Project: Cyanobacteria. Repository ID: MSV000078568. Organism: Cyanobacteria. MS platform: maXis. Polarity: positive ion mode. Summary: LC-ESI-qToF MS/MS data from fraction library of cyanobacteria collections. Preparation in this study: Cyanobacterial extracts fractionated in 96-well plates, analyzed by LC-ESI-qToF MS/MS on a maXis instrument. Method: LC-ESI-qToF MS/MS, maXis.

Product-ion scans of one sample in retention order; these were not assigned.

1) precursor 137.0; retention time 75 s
{"m_z": [116.0,107.0,108.5,99.5,90.5,98.0,125.0,116.5,127.5,130.5,134.0,120.0,115.5,107.5,100.0,114.5,118.9,78.8],
 "rel": [999,453,238,177,140,124,104,101,96,71,71,65,60,59,57,55,52,50]}

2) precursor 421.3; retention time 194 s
{"m_z": [421.3,219.1,419.3,419.2,403.3,330.9,419.2,219.1,372.9,108.0,382.9,421.2,339.6,319.5,179.1,284.0,336.0,418.8],
 "rel": [999,125,119,112,107,89,89,78,78,76,75,75,73,72,71,69,69,69]}

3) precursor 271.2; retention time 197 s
{"m_z": [271.2,271.1,195.1,243.6,251.2,154.0,208.6,234.6,260.5,192.1,137.0,227.6,174.0,207.1,139.0,163.1,71.9,118.9],
 "rel": [999,198,153,134,127,113,111,99,99,96,94,94,92,92,90,90,85,85]}

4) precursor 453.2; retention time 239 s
{"m_z": [453.2,147.1,374.9,297.9,390.9,299.6,337.9,370.3,287.9,406.2,372.5,369.4,373.3,451.3,413.0,281.9,286.2,160.0],
 "rel": [999,56,50,49,49,49,49,49,48,48,47,46,42,42,40,39,39,38]}

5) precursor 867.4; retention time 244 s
{"m_z": [453.2,454.2,455.2,781.2,437.2,795.0,748.8,709.7,803.9,664.9,730.8,437.2,504.8,864.5,597.2,326.9,119.1,456.2],
 "rel": [999,276,100,74,65,65,62,59,58,56,56,55,54,54,51,49,48,47]}

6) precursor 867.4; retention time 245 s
{"m_z": [453.2,454.2,455.2,765.2,685.4,785.6,650.8,561.3,245.1,301.2,729.7,738.7,778.4,816.5,715.9,708.7,753.8,797.9],
 "rel": [999,258,171,78,77,69,65,63,59,59,59,59,57,57,56,54,54,54]}

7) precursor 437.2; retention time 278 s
{"m_z": [437.2,382.8,300.9,292.0,320.9,301.2,339.9,379.2,265.4,416.2,323.2,388.9,346.2,360.2,362.0,422.8,375.2,390.9],
 "rel": [999,118,97,92,88,81,79,79,77,77,70,70,68,68,68,68,66,66]}

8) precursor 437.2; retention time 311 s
{"m_z": [437.2,378.9,384.5,312.1,361.3,294.9,401.7,345.2,283.1,430.9,271.1,304.1,363.9,424.6,429.0,278.9,312.9,394.9],
 "rel": [999,117,100,93,90,88,87,82,78,75,70,70,70,70,70,68,68,68]}

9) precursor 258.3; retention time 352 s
{"m_z": [258.3,256.3,134.1,217.0,208.6,181.0,239.1,232.9,207.2,57.9,119.0,217.1,98.1,199.0,216.9,121.1,205.1,224.5],
 "rel": [999,144,52,51,48,47,47,46,42,40,40,39,38,38,38,38,38,38]}

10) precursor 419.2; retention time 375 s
{"m_z": [419.2,419.2,350.9,367.4,352.2,400.3,206.1,366.2,419.0,363.9,355.9,402.9,109.1,275.1,308.9,174.0,136.9,218.9],
 "rel": [999,170,134,81,80,78,73,73,73,70,69,69,67,67,67,65,64,64]}

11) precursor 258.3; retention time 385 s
{"m_z": [258.3,256.3,234.9,82.9,225.1,234.4,215.0,213.9,183.1,197.0,256.3,107.6,173.9,123.1,167.3,147.1,190.2,159.0],
 "rel": [999,310,61,45,45,43,43,37,34,34,34,33,33,32,32,32,32,31]}

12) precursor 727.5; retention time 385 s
{"m_z": [727.5,419.2,420.2,156.1,226.9,335.1,727.2,643.8,282.9,371.1,186.1,391.2,416.2,639.8,661.8,435.2,586.7],
 "rel": [999,90,64,62,53,53,53,52,49,49,44,44,44,44,43,42,42]}
